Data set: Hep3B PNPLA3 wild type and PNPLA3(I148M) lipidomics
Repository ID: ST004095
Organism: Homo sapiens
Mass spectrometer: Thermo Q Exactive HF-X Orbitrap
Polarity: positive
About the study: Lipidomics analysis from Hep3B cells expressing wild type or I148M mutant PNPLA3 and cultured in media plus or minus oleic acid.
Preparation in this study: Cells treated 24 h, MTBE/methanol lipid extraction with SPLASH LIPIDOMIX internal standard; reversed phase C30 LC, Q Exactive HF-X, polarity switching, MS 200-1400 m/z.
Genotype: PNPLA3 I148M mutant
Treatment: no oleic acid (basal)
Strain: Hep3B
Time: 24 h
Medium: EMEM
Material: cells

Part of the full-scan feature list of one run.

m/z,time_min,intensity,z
942.848,21.40,2.6e6,1
1367.233,21.40,2.1e6,1
1000.894,21.40,1.5e6,-
1393.252,21.40,1.0e6,1
1620.467,21.40,1.0e6,-
1831.660,21.40,8.6e5,1
591.534,21.42,4.7e6,1
864.800,21.42,3.1e6,1
1593.446,21.42,1.8e6,1
1567.432,21.42,1.0e6,1
1541.415,21.42,1.0e6,1
1079.945,21.42,8.9e5,-
948.857,21.43,6.1e6,1
913.762,21.43,5.6e6,1
1767.632,21.43,4.6e6,1
885.088,21.43,1.3e6,-
271.151,21.43,8.2e5,-
1004.957,21.43,8.1e5,-
901.697,21.43,7.9e5,-
223.204,21.43,7.9e5,-
352.245,21.43,7.9e5,-
223.210,21.43,7.0e5,-
1060.925,21.45,3.7e6,1
836.805,21.45,2.4e6,1
563.539,21.45,1.3e6,-
900.679,21.45,1.3e6,-
565.566,21.45,1.2e6,-
760.582,21.45,1.2e6,-
1039.865,21.45,1.0e6,-
211.133,21.45,8.1e5,-
1277.186,21.45,7.8e5,-
886.076,21.45,7.7e5,-
593.550,21.46,6.2e6,1
1741.614,21.46,2.0e6,1
1013.848,21.46,1.8e6,1
282.279,21.46,1.0e6,-
1304.204,21.46,9.1e5,1
739.573,21.46,7.4e5,-
1329.219,21.46,6.6e5,1
565.518,21.48,3.4e6,1
887.747,21.48,3.2e6,1
922.841,21.48,2.8e6,1
724.605,21.48,2.8e6,1
1265.186,21.48,2.5e6,1
570.457,21.48,1.7e6,-
680.480,21.48,1.4e6,-
1027.911,21.48,1.1e6,-
313.143,21.48,9.1e5,-
381.351,21.48,8.3e5,-
679.634,21.48,7.7e5,-
825.772,21.48,7.6e5,-
468.389,21.48,6.6e5,-
654.618,21.49,6.3e6,1
980.864,21.49,5.6e6,1
996.894,21.49,3.5e6,1
1317.217,21.49,1.6e6,1
1503.397,21.49,9.9e5,1
1023.913,21.49,8.4e5,-
273.185,21.49,7.8e5,-
1355.233,21.49,7.7e5,-
810.790,21.49,7.4e5,-
849.773,21.49,6.3e5,-
527.434,21.49,6.2e5,-
989.846,21.50,1.4e6,-
680.635,21.50,1.0e6,-
290.268,21.50,8.2e5,-
688.521,21.50,6.6e5,-
1013.908,21.50,6.3e5,-
749.620,21.52,7.5e6,1
765.593,21.52,1.8e6,-
215.179,21.52,1.5e6,-
1408.267,21.52,1.3e6,-
229.195,21.52,9.3e5,-
273.257,21.52,7.8e5,-
1685.510,21.54,6.6e6,1
979.808,21.54,4.7e6,1
1014.905,21.54,3.8e6,1
603.534,21.54,2.8e6,1
727.638,21.54,2.5e6,-
243.211,21.54,2.1e6,-
967.617,21.54,2.0e6,-
950.260,21.54,2.0e6,-
998.901,21.54,1.7e6,1
383.330,21.54,1.5e6,-
233.226,21.54,1.3e6,-
1477.255,21.54,1.2e6,-
259.242,21.54,1.2e6,-
848.770,21.54,1.1e6,-
663.638,21.54,1.0e6,-
247.242,21.54,9.4e5,-
246.101,21.54,9.0e5,-
219.210,21.54,8.1e5,-
367.286,21.54,7.2e5,-
1899.727,21.55,3.4e6,1
239.722,21.55,8.1e5,-
953.793,21.57,6.7e6,1
631.565,21.57,4.1e6,1
702.535,21.57,1.0e6,-
239.715,21.57,7.4e5,-
1053.925,21.57,6.9e5,-
988.888,21.58,7.7e6,1
974.907,21.58,3.1e6,1
925.584,21.58,2.5e6,-
942.259,21.58,2.3e6,-
1852.648,21.58,2.2e6,1
614.483,21.58,2.1e6,-
233.211,21.58,1.8e6,-
932.350,21.58,1.5e6,-
575.503,21.58,1.4e6,-
438.378,21.58,1.3e6,-
233.462,21.58,1.3e6,-
600.468,21.58,1.1e6,-
701.583,21.58,1.1e6,-
205.407,21.58,1.0e6,-
746.564,21.58,7.9e5,-
687.630,21.59,3.7e6,1
1633.479,21.59,2.3e6,1
549.487,21.59,2.2e6,-
666.600,21.59,1.9e6,-
704.630,21.59,1.7e6,-
233.218,21.59,1.5e6,-
233.469,21.59,1.1e6,-
703.655,21.59,1.1e6,-
302.794,21.59,9.8e5,-
218.211,21.59,8.5e5,-
639.581,21.59,8.0e5,-
1826.637,21.61,2.4e6,1
967.879,21.61,2.1e6,-
202.516,21.61,1.4e6,-
956.864,21.62,6.3e6,1
226.965,21.62,1.2e6,-
556.442,21.62,1.0e6,-
204.098,21.62,7.7e5,-
949.897,21.64,2.9e6,-
214.360,21.64,2.2e6,-
226.708,21.64,1.9e6,-
908.960,21.64,1.7e6,-
226.714,21.64,1.6e6,-
482.405,21.64,1.5e6,-
226.958,21.64,1.2e6,-
927.776,21.65,7.9e6,1
914.881,21.65,4.0e6,1
898.928,21.65,3.7e6,-
1800.619,21.65,3.0e6,1
899.914,21.65,2.6e6,-
1079.945,21.67,1.4e6,-
537.535,21.67,1.1e6,-
936.856,21.68,7.0e6,1
699.602,21.68,3.3e6,-
881.936,21.68,2.8e6,-
684.611,21.68,2.2e6,-
274.274,21.68,2.0e6,-
1022.911,21.68,1.8e6,1
512.415,21.68,1.1e6,-
717.614,21.68,1.1e6,-
1538.476,21.70,8.2e6,1
551.503,21.70,8.1e6,1
901.762,21.70,6.1e6,1
922.871,21.70,4.9e6,-
383.367,21.70,4.0e6,1
888.520,21.70,3.1e6,-
873.242,21.70,3.1e6,-
889.538,21.70,2.0e6,-
874.233,21.70,1.8e6,-
220.204,21.70,1.5e6,-
758.681,21.71,3.1e6,1
1352.293,21.71,2.6e6,-
1532.437,21.71,2.0e6,-
381.351,21.71,1.4e6,-
663.608,21.71,1.2e6,-
1990.969,21.73,7.5e6,1
1316.293,21.73,3.8e6,1
1301.264,21.73,3.0e6,-
680.634,21.73,3.0e6,-
369.373,21.74,5.6e6,1
674.671,21.74,4.6e6,-
1982.913,21.74,3.2e6,-
1331.225,21.74,2.4e6,1
369.293,21.74,1.1e6,-
1309.250,21.76,7.6e6,1
229.195,21.76,7.0e6,-
217.195,21.76,4.0e6,1
214.364,21.76,3.2e6,-
1975.877,21.76,3.0e6,-
1353.295,21.76,2.5e6,1
299.273,21.76,2.2e6,-
221.226,21.76,2.2e6,-
255.210,21.76,2.0e6,-
219.872,21.76,1.8e6,-
327.304,21.76,1.8e6,-
737.695,21.76,1.7e6,-
231.210,21.76,1.6e6,-
219.649,21.76,1.5e6,-
1027.911,21.76,1.2e6,-
247.242,21.77,8.3e6,1
203.179,21.77,7.1e6,1
219.211,21.77,6.8e6,1
233.226,21.77,6.5e6,1
201.164,21.77,5.3e6,-
261.257,21.77,4.6e6,1
